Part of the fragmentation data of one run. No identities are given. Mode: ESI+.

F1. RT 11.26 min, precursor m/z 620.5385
dominant (>70%): [227.1983]
minor (10-30%): [307.1879]
trace (<10%): [139.1096, 147.1120, 209.1113, 255.2267, 283.2560, 311.2906, 333.2050, 339.1993, 347.2702, 395.3641, 617.4927, 618.5134]

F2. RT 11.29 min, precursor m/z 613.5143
dominant (>70%): [309.2771, 329.2048]
major (30-70%): [327.1913, 613.5087]
minor (10-30%): [95.0820, 97.0624, 133.0824, 261.1405, 301.1714, 307.3104, 308.2904, 310.2797, 317.1709, 611.4510]

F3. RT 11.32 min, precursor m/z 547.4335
dominant (>70%): [235.1273]
minor (10-30%): [337.1046, 338.1088, 547.4332]
trace (<10%): [95.0822, 105.0695, 157.0983, 193.1194, 205.1884, 217.1161, 261.1462, 292.2385, 312.2559, 545.4288]

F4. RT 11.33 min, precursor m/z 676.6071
dominant (>70%): [283.2607]
major (30-70%): [365.1340]
minor (10-30%): [284.2638, 337.1026]
trace (<10%): [307.2595, 366.1376, 391.2444]

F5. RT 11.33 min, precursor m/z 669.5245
dominant (>70%): [669.5261]
minor (10-30%): [387.2547, 667.4867]
trace (<10%): [227.1996, 323.2498, 325.1928, 365.1371, 383.2141, 384.2176, 385.2332, 388.2596, 665.5530, 666.5665, 667.5417]

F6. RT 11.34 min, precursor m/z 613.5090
dominant (>70%): [309.2755, 613.5129]
major (30-70%): [327.1910, 329.2072, 611.4692]
minor (10-30%): [135.1106, 177.1084, 307.3064, 310.2813, 317.1747, 330.2091]
trace (<10%): [133.0814, 299.1633, 328.1894]

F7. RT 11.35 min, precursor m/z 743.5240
dominant (>70%): [309.2761]
minor (10-30%): [117.0855, 175.1294, 186.1202, 215.1405, 233.1708, 447.2921, 467.3080, 505.3361, 563.3767, 621.4263, 679.4563, 737.5069, 741.5778]

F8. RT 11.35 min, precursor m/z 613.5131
dominant (>70%): [309.2772, 613.5090]
major (30-70%): [327.1907, 329.2057]
minor (10-30%): [310.2807, 328.1949, 333.2698, 611.4651]
trace (<10%): [99.0755, 303.2276, 307.3093, 308.2867, 311.2924, 327.2268]

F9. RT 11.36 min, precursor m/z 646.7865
dominant (>70%): [337.1043]
major (30-70%): [644.4868]
minor (10-30%): [157.1192, 175.1292, 215.1419, 233.1718, 283.2595, 389.2480, 447.2906, 505.3333, 506.3378, 621.4280, 643.4766, 643.6414]

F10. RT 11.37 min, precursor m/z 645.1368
dominant (>70%): [642.6300]
major (30-70%): [117.0874, 175.1289, 233.1739, 447.2899, 505.3361, 563.3780, 643.4763, 643.6321]
minor (10-30%): [157.1189, 186.1209, 389.2518, 438.2917, 642.5259]

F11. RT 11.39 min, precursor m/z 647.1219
dominant (>70%): [337.1029]
minor (10-30%): [117.0868, 157.1191, 175.1299, 233.1721, 389.2499, 447.2916, 505.3309, 563.3759, 643.4895, 644.4709, 645.4922]
trace (<10%): [621.4100, 622.4249]

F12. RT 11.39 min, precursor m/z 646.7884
dominant (>70%): [337.1046]
major (30-70%): [175.1307, 233.1723, 389.2447, 447.2914, 505.3357, 563.3760]
minor (10-30%): [117.0839, 157.1203, 390.2462, 621.4237, 643.4887, 643.6287, 644.4885]

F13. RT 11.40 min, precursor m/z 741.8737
dominant (>70%): [117.0870, 175.1299, 447.2911, 739.5864]
major (30-70%): [115.0709, 157.1190, 215.1411, 233.1721, 291.2177, 309.2778, 505.3383, 563.3801, 737.5003]
minor (10-30%): [679.4511]

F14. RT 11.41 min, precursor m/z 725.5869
dominant (>70%): [725.5880]
minor (10-30%): [283.2651, 723.5380, 723.5754]
trace (<10%): [284.2610, 411.2867, 437.2892, 443.2680, 471.3131, 597.4607, 681.4622, 721.5443, 722.5294, 722.5867]

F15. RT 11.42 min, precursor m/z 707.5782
dominant (>70%): [707.5784]
major (30-70%): [227.1974, 365.1335]
trace (<10%): [89.0558, 228.2018, 309.2769, 310.2800, 311.2879, 312.2951, 366.1357, 454.2955, 641.5176]

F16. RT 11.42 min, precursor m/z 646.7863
dominant (>70%): [337.1024]
major (30-70%): [175.1306, 233.1697, 447.2917]
minor (10-30%): [117.0867, 291.2141, 389.2490, 438.2837, 496.3348, 505.3312, 563.3779, 621.4178, 644.4956, 644.6337]

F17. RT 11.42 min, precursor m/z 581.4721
dominant (>70%): [581.4733]
minor (10-30%): [299.1589]
trace (<10%): [105.0640, 157.0968, 165.0869, 183.0946, 184.1004, 227.1931, 297.1499, 325.2124, 327.2284, 578.4863, 579.4449, 579.4922]

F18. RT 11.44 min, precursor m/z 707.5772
dominant (>70%): [707.5771]
major (30-70%): [365.1350]
minor (10-30%): [227.1977]
trace (<10%): [119.0833, 145.0980, 228.1983, 261.1051, 309.2759, 310.2790, 311.2913, 366.1362, 641.5200, 642.5161, 704.5265]

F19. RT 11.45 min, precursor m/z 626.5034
dominant (>70%): [626.5032]
major (30-70%): [317.1703]
minor (10-30%): [195.0956, 343.2222]
trace (<10%): [139.0701, 151.1086, 165.0882, 167.1086, 277.1836, 295.1862, 307.2576, 318.1760, 323.2520, 623.5273]

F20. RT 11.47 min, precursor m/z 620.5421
dominant (>70%): [227.1978]
minor (10-30%): [228.2019]
trace (<10%): [307.1853]

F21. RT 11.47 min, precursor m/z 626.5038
dominant (>70%): [626.5032]
major (30-70%): [317.1689]
minor (10-30%): [195.0977]
trace (<10%): [149.0917, 151.1099, 167.1039, 295.1942, 307.2648, 318.1747, 319.1841, 323.2567, 341.2042, 343.2230, 623.5214]

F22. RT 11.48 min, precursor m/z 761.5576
dominant (>70%): [175.1287, 184.0694, 233.1707]
major (30-70%): [117.0853, 157.1186, 215.1644, 692.5718, 759.5821, 761.5600]
minor (10-30%): [215.1424, 309.2759, 445.2373, 505.3333, 679.4612]

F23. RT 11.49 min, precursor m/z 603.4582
dominant (>70%): [319.1844]
minor (10-30%): [320.1904, 365.1308, 601.4793, 603.4573]
trace (<10%): [261.1053, 317.1639, 321.1906]

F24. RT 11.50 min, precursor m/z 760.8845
dominant (>70%): [184.0709]
major (30-70%): [117.0869, 233.1682, 445.2294]
minor (10-30%): [115.0714, 157.1200, 175.1306, 309.2779, 505.3260, 563.3726, 679.4546, 692.5691, 757.5819, 758.5606]

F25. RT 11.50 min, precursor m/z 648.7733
dominant (>70%): [337.1019]
minor (10-30%): [338.1063]
trace (<10%): [175.1298, 186.1215, 233.1702, 389.2486, 409.2646, 447.2909, 505.3349, 563.3692, 621.4128, 648.7772]

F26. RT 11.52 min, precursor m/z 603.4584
dominant (>70%): [319.1842]
major (30-70%): [603.4553]
minor (10-30%): [317.1689, 320.1856, 365.1339]
trace (<10%): [145.0935, 147.1136, 151.1112, 159.1101, 291.1873, 318.1721, 348.2236, 366.1342, 601.4637]

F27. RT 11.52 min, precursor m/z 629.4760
dominant (>70%): [283.2614]
major (30-70%): [317.1726]
minor (10-30%): [284.2661, 626.5031]
trace (<10%): [195.1210, 307.2592, 318.1728, 319.1831, 321.3282, 343.2217, 627.5035, 629.4695]

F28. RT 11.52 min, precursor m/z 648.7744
dominant (>70%): [337.1020]
minor (10-30%): [338.1049]
trace (<10%): [157.1169, 233.1728, 389.2495, 409.2659, 447.2929, 448.2936, 467.3061, 505.3335, 563.3740, 621.4229, 622.4160, 648.7717]

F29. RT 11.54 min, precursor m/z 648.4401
dominant (>70%): [337.1034]
minor (10-30%): [338.1074, 648.4392]
trace (<10%): [117.0884, 175.1298, 233.1725, 313.1939, 389.2491, 447.2912, 505.3377, 563.3781, 583.4676, 621.4161, 646.5087]

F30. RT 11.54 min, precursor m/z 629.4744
dominant (>70%): [283.2614]
major (30-70%): [317.1703]
minor (10-30%): [626.5034, 629.4688]
trace (<10%): [284.2624, 315.1539, 318.1723, 319.1870, 345.1996, 627.5016]

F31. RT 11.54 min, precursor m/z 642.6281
dominant (>70%): [642.6293]
major (30-70%): [447.2906, 621.4188, 639.5386]
minor (10-30%): [117.0884, 233.1713, 308.2986, 335.3407, 357.2371, 359.2211, 389.2502, 505.3353, 563.3773, 622.4239]

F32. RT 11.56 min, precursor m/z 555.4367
dominant (>70%): [243.1338]
major (30-70%): [555.4394]
trace (<10%): [95.0852, 115.1082, 150.1344, 153.1290, 244.1369, 271.1586, 273.1406, 283.2704, 283.2937, 299.0609, 300.0597, 538.5136]

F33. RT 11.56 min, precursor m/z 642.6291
dominant (>70%): [642.6303]
major (30-70%): [639.5380]
minor (10-30%): [117.0881, 175.1267, 335.3433, 337.1001, 361.2368, 387.2504, 389.2510, 447.2933, 505.3356, 563.3735, 621.4147, 640.5511]

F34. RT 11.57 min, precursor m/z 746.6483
dominant (>70%): [309.2753]
major (30-70%): [310.2779, 327.2249, 609.4810, 743.5784]
minor (10-30%): [505.3302, 610.4805, 744.5899, 744.8368]
trace (<10%): [125.0936, 311.2896, 351.2114, 496.8398, 610.5307]

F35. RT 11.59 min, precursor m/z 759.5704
dominant (>70%): [184.0692]
major (30-70%): [117.0850, 157.1187, 175.1300, 233.1719, 273.1804, 445.2318, 447.2979, 563.3790, 737.5099, 757.5568, 757.5970]
minor (10-30%): [99.0757, 407.2990]

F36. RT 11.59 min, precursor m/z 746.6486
dominant (>70%): [309.2763]
minor (10-30%): [310.2809, 609.4793, 610.4837, 743.5858, 744.8459]
trace (<10%): [184.0688, 269.2497, 327.2224, 328.2321, 351.2136, 743.5267, 744.5791, 746.6409]

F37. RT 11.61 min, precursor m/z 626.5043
dominant (>70%): [317.1698]
major (30-70%): [626.5023]
minor (10-30%): [183.0975, 195.0997, 213.1078, 295.1866, 343.2245, 623.5289]
trace (<10%): [277.1751, 318.1761, 339.1917, 345.2020, 559.4865, 624.5256]

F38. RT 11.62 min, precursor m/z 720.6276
dominant (>70%): [283.2610]
minor (10-30%): [284.2629, 307.2519, 325.2623, 437.2986, 583.4699, 717.5455]
trace (<10%): [123.0393, 193.1234, 239.1476, 293.1766, 319.1909, 483.3564, 718.5590]

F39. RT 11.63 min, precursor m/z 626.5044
dominant (>70%): [317.1703, 626.5049]
minor (10-30%): [153.0867, 183.0990, 195.0973, 345.1998]
trace (<10%): [151.1112, 165.0890, 167.1008, 277.1743, 318.1695, 323.2530, 341.2069, 343.2202]

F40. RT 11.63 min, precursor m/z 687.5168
dominant (>70%): [401.2237, 403.2451, 685.5089]
major (30-70%): [687.5152]
minor (10-30%): [195.0969, 297.2753, 339.3251, 377.1928, 402.2374, 404.2456, 516.4148, 613.4685, 684.4948, 684.5404]

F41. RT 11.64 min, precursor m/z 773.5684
dominant (>70%): [773.5624]
major (30-70%): [184.0690]
minor (10-30%): [151.1089, 770.6110, 771.5875]
trace (<10%): [261.2162, 279.2763, 487.2953, 493.3087, 529.4272, 704.6197, 705.6166, 769.6001, 770.5558]

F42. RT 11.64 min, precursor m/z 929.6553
dominant (>70%): [365.1348]
major (30-70%): [337.0979, 366.1358]
minor (10-30%): [309.2797, 338.0975, 587.4898, 609.4724, 610.4871, 613.5139, 925.6703, 925.7252, 927.6475, 927.7545, 929.6655]

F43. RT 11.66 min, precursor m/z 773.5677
dominant (>70%): [773.5725]
major (30-70%): [771.5959]
minor (10-30%): [184.0700, 487.2997, 705.6181, 770.5983, 770.6323]
trace (<10%): [107.1391, 165.1680, 267.0794, 337.2751, 415.2336, 704.6466, 769.5549]

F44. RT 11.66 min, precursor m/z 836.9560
dominant (>70%): [175.1304]
major (30-70%): [117.0876, 157.1181, 215.1627, 233.1740, 291.2143, 447.2846, 833.5900]
minor (10-30%): [99.0752, 186.1231, 409.2695, 563.3699, 833.6354, 834.5959]

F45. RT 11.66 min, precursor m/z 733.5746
dominant (>70%): [184.0690]
major (30-70%): [283.2613]
minor (10-30%): [233.1496, 284.2646, 297.2725, 327.2304, 445.2991, 451.2827, 583.4808, 609.4847, 715.5515, 730.5329, 731.5477]
trace (<10%): [188.1085]

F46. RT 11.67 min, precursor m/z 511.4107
dominant (>70%): [227.1381]
major (30-70%): [511.4110]
minor (10-30%): [228.1438]
trace (<10%): [95.0796, 119.0818, 213.0717, 233.0708, 275.2330, 283.2574, 307.2597, 351.0919, 365.1354, 413.2876, 493.4272]

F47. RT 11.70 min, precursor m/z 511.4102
dominant (>70%): [227.1375]
major (30-70%): [511.4120]
minor (10-30%): [228.1439]
trace (<10%): [107.0799]

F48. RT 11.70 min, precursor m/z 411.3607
dominant (>70%): [411.3579]
minor (10-30%): [95.0808, 109.0940, 123.1154, 145.0959, 157.0992, 161.0945, 171.1186, 177.1579, 225.1604, 229.1548]
trace (<10%): [91.0515, 135.1116, 147.1216]

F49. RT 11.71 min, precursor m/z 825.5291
dominant (>70%): [337.1029]
major (30-70%): [511.4091]
minor (10-30%): [227.1370, 338.1077, 512.4158]
trace (<10%): [255.2270, 283.2661, 284.2694, 297.2726, 339.1098, 513.4161, 823.6305]

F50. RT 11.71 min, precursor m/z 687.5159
dominant (>70%): [401.2271]
major (30-70%): [403.2466, 685.5001, 687.5166]
minor (10-30%): [283.2588, 402.2288]
trace (<10%): [145.0854, 281.2715, 403.3110, 404.2421, 405.2506, 503.3127, 683.5468, 684.5755]

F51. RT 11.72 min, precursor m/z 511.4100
dominant (>70%): [227.1371]
major (30-70%): [511.4098]
minor (10-30%): [228.1420]

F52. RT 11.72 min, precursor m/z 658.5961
dominant (>70%): [309.2757]
minor (10-30%): [310.2805, 311.2889]
trace (<10%): [403.2469]

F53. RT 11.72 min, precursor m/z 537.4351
dominant (>70%): [227.1350]
major (30-70%): [282.2777]
minor (10-30%): [109.0984, 113.0980, 177.1230, 187.1653, 226.9545, 262.2533, 265.2560, 284.2874, 296.2735, 415.0300, 534.5138, 535.4716]

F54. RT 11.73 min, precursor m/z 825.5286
dominant (>70%): [337.1025]
major (30-70%): [511.4087]
minor (10-30%): [227.1374, 338.1029, 512.4142]
trace (<10%): [252.1613, 255.2288, 283.2633, 339.1052, 513.4188, 822.6385, 823.5876, 823.6409, 823.6718]

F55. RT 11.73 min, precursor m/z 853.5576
dominant (>70%): [365.1337]
minor (10-30%): [366.1349, 511.4105]
trace (<10%): [117.0880, 227.1377, 337.1009, 367.1330, 512.4199, 537.4305, 849.6847, 850.6588, 851.6614]

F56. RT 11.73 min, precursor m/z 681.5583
dominant (>70%): [365.1335]
major (30-70%): [337.1014, 681.5652]
minor (10-30%): [366.1367, 679.5438]
trace (<10%): [207.1316, 283.2645, 338.1041, 367.1395, 395.2542, 401.2283]

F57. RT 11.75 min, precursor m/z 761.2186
dominant (>70%): [175.1299]
major (30-70%): [117.0876, 157.1200, 233.1706, 273.1840, 447.2943, 505.3333, 563.3713, 679.4619]
minor (10-30%): [99.0764, 186.1205, 309.2832, 621.4189, 737.5100]

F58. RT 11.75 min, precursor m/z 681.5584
dominant (>70%): [365.1333]
major (30-70%): [337.1031, 681.5564]
minor (10-30%): [338.1032, 366.1366, 679.5344]
trace (<10%): [279.1589, 339.1118, 395.2520, 401.2298, 678.5574]

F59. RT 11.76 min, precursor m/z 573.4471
dominant (>70%): [227.1974]
major (30-70%): [573.4453]
minor (10-30%): [233.1129, 291.1897, 365.1388]
trace (<10%): [147.1106, 228.1400, 228.1995, 261.1401, 283.2634, 284.2603, 292.1915, 337.0940, 366.1328]

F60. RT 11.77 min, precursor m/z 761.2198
dominant (>70%): [175.1296]
major (30-70%): [115.0735, 117.0882, 157.1184, 215.1401, 233.1731, 273.1830, 409.2669, 467.3062, 505.3296, 563.3710, 621.4200, 679.4564, 737.4943]

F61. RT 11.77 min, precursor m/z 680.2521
dominant (>70%): [365.1346]
major (30-70%): [337.1021]
minor (10-30%): [283.2601, 366.1357]
trace (<10%): [284.2650, 327.2257, 338.1035, 395.2535, 609.4800, 610.4778]

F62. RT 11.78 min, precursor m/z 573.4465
dominant (>70%): [227.1966]
minor (10-30%): [233.1117, 365.1320, 573.4465]
trace (<10%): [177.1092, 228.1977, 251.1200, 261.1121, 261.1497, 283.2580, 291.1881, 337.1053, 443.3402, 571.4452]

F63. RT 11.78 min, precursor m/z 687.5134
dominant (>70%): [403.2445, 687.5139]
major (30-70%): [401.2282, 685.4979]
minor (10-30%): [373.2339, 375.2572, 377.2249, 404.2533, 444.3604, 501.3782, 683.5431, 684.5551]
trace (<10%): [649.4611, 667.4376]

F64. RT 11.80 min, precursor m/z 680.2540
dominant (>70%): [365.1343]
major (30-70%): [337.1013]
minor (10-30%): [283.2599, 366.1371]
trace (<10%): [227.1996, 284.2645, 327.2344, 338.1057, 367.1360, 395.2538, 609.4804]

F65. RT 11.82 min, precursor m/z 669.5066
dominant (>70%): [385.2315, 667.7813]
major (30-70%): [365.1337, 387.2461, 666.5641, 667.4563, 669.4995]
minor (10-30%): [263.1265, 309.2704, 386.2331, 447.2907, 665.5552, 667.5358, 667.5657]

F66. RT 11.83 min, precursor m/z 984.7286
dominant (>70%): [984.7201]
major (30-70%): [115.0710, 157.1181, 175.1266, 186.1210, 205.1526, 233.1693, 302.7090, 795.5483, 848.6434, 870.6067, 911.6173, 981.7075, 982.7244]

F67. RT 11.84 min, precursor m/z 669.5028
dominant (>70%): [385.2323]
major (30-70%): [666.5724, 667.4531, 667.7850, 669.5121]
minor (10-30%): [263.1258, 365.1368, 386.2371, 387.2473, 667.5440]
trace (<10%): [325.1956, 447.2968, 621.4188, 667.1102]

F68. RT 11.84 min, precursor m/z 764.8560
dominant (>70%): [764.8650]
major (30-70%): [117.0866, 157.1199, 175.1301, 233.1721, 409.2630, 447.2898, 505.3315, 621.4147, 679.4614, 737.5012, 738.5037, 761.5861]
minor (10-30%): [762.5613]

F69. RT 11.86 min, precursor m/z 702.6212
dominant (>70%): [309.2763]
minor (10-30%): [310.2794, 311.2882, 365.1349, 699.5501]
trace (<10%): [95.0822, 163.0687, 164.0755, 177.0853, 184.0707, 283.2572, 307.2654, 363.2461, 700.5486]

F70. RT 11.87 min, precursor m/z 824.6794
dominant (>70%): [255.2274]
major (30-70%): [256.2325, 337.1022, 824.6785]
minor (10-30%): [283.2628, 338.1070, 511.4124, 821.6249, 822.2404, 822.6525]
trace (<10%): [257.2454, 262.2200, 309.2337, 676.9307]

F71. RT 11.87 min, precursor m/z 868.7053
dominant (>70%): [255.2311]
major (30-70%): [868.7101]
minor (10-30%): [171.1178, 183.2038, 256.2328, 309.2714, 311.2900, 501.3923, 581.4373, 864.6669, 865.6297, 865.6857, 866.6590, 866.7048]

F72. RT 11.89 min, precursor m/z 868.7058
dominant (>70%): [255.2305]
major (30-70%): [866.6811]
minor (10-30%): [123.0424, 201.1209, 256.2358, 311.2990, 865.6868]
trace (<10%): [119.0841, 177.1132, 179.1249, 283.2614, 284.2749, 309.2839, 491.3374]

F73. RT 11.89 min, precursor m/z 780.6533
dominant (>70%): [255.2296]
minor (10-30%): [184.0699, 256.2348, 283.2620, 297.2754, 298.2835, 341.2840, 497.3248, 777.6156, 778.6744]
trace (<10%): [146.9775, 643.4637, 723.4952, 778.5381]

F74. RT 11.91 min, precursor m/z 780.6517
dominant (>70%): [255.2294]
major (30-70%): [780.6568]
minor (10-30%): [146.9780, 256.2329, 283.2634, 297.2763, 777.6339, 778.5867]
trace (<10%): [117.0921, 184.0677, 298.2789, 599.5117, 723.4749, 723.5166]

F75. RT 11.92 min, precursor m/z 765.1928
dominant (>70%): [157.1187, 215.1414, 233.1693, 447.2911, 467.3084]
major (30-70%): [175.1302, 380.2411, 389.2485, 438.2852, 496.3260, 737.5000, 761.5899, 763.5800, 765.1953]

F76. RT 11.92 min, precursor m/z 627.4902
dominant (>70%): [319.1874, 343.2210]
major (30-70%): [625.4863, 627.4991]
minor (10-30%): [151.1049, 283.2619, 307.2527, 321.3331, 341.2066, 344.2259, 369.2366, 371.2496, 471.3737, 624.4704]

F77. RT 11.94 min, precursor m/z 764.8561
dominant (>70%): [233.1699, 447.2947, 737.4997, 764.8563]
major (30-70%): [115.0710, 117.0889, 175.1285, 186.1213, 438.2848, 496.3244, 505.3325, 563.3766, 621.4183, 679.4631]

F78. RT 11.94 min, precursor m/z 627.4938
dominant (>70%): [343.2215]
major (30-70%): [319.1856, 625.4730, 627.4977]
minor (10-30%): [151.1068, 283.2641, 337.0993, 341.2102, 344.2294, 371.2494]
trace (<10%): [163.1086, 325.1963, 345.2007, 471.3850]

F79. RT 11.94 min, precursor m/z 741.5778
dominant (>70%): [741.5771]
major (30-70%): [739.5977]
minor (10-30%): [175.1333, 184.0711, 256.2275, 411.3567, 455.3101, 595.4756, 602.4553, 609.4760, 738.5871, 738.6429]
trace (<10%): [311.2036, 563.3702]

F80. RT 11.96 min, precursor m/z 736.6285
dominant (>70%): [255.2269]
major (30-70%): [184.0702, 283.2625]
minor (10-30%): [219.1343, 256.2313, 297.2768, 298.2801, 309.2750, 451.2816, 453.2959, 454.3040, 455.3165, 456.3139, 733.6014]

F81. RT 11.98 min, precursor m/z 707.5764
dominant (>70%): [365.1344]
major (30-70%): [707.5745]
minor (10-30%): [366.1371]
trace (<10%): [184.0678, 309.2780, 310.2762, 365.0917, 367.1389, 453.3024, 705.4901]

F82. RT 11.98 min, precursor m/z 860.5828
dominant (>70%): [792.5940]
minor (10-30%): [793.5977]
trace (<10%): [91.0481, 119.0894, 175.1378, 226.9503, 329.2888, 337.0955, 353.2515, 539.4167, 794.5880, 814.5723, 857.5979, 857.6882]

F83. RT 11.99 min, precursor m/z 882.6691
dominant (>70%): [882.6656]
major (30-70%): [311.2926, 879.6749, 880.6649]
minor (10-30%): [119.0828, 312.3011, 609.4765, 610.4907]
trace (<10%): [125.0878, 133.1447, 223.1434, 267.2720, 308.2689, 764.1857]

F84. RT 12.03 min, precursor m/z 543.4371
dominant (>70%): [259.1631]
minor (10-30%): [260.1606, 283.2637, 541.4240, 543.4314]
trace (<10%): [109.0592, 185.1382, 201.0903, 202.0898, 245.1631, 261.1829, 337.0983, 540.4565, 541.2996]

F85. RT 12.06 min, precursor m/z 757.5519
dominant (>70%): [117.0869]
major (30-70%): [175.1283, 184.0720, 233.1704, 447.2911, 505.3395, 621.4168]
minor (10-30%): [115.0709, 157.1166, 563.3706, 679.4587, 737.5037, 755.5922, 757.5579]

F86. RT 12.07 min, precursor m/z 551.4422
dominant (>70%): [295.2038]
minor (10-30%): [145.0967, 549.4785, 551.4418]
trace (<10%): [119.0832, 137.1216, 200.1530, 227.1389, 239.1202, 279.2274, 311.2452, 366.1466, 392.3516, 532.4908]

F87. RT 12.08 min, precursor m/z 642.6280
dominant (>70%): [642.6274]
minor (10-30%): [325.1968, 335.3395, 337.1020, 361.2376, 639.5360, 640.5148]
trace (<10%): [217.0786, 252.2869, 297.2806, 309.3105, 326.2018, 336.3415, 359.2534]

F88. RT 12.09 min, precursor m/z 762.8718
dominant (>70%): [117.0872, 175.1304, 233.1713]
major (30-70%): [157.1187, 186.1191, 215.1423, 273.1848, 409.2692, 447.2912, 505.3326, 563.3742, 621.4186, 679.4631, 737.4982]

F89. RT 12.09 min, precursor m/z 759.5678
dominant (>70%): [117.0867, 175.1300, 233.1728]
major (30-70%): [115.0712, 157.1195, 186.1218, 234.1737, 273.1859, 291.2156, 389.2527, 505.3331, 621.4152, 679.4584]
minor (10-30%): [759.5782]

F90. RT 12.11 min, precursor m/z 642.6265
dominant (>70%): [642.6262]
major (30-70%): [639.5267]
minor (10-30%): [317.1692, 325.1958, 335.3403, 361.2292, 640.5179]
trace (<10%): [315.0917, 318.1828, 326.2039, 333.2050, 336.3443, 359.2212, 640.6111]

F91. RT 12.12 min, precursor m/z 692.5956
dominant (>70%): [255.2285]
major (30-70%): [283.2631]
minor (10-30%): [256.2341, 297.2740, 689.5355, 690.5405]
trace (<10%): [155.1063, 284.2648, 298.2873, 311.2948, 404.2451, 435.2945, 688.5063, 690.4971]

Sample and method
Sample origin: Homo sapiens
Acquired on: maXis
Study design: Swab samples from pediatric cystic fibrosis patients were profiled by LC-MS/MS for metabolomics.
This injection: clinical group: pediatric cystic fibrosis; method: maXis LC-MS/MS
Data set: Pediatric CF samples
Repository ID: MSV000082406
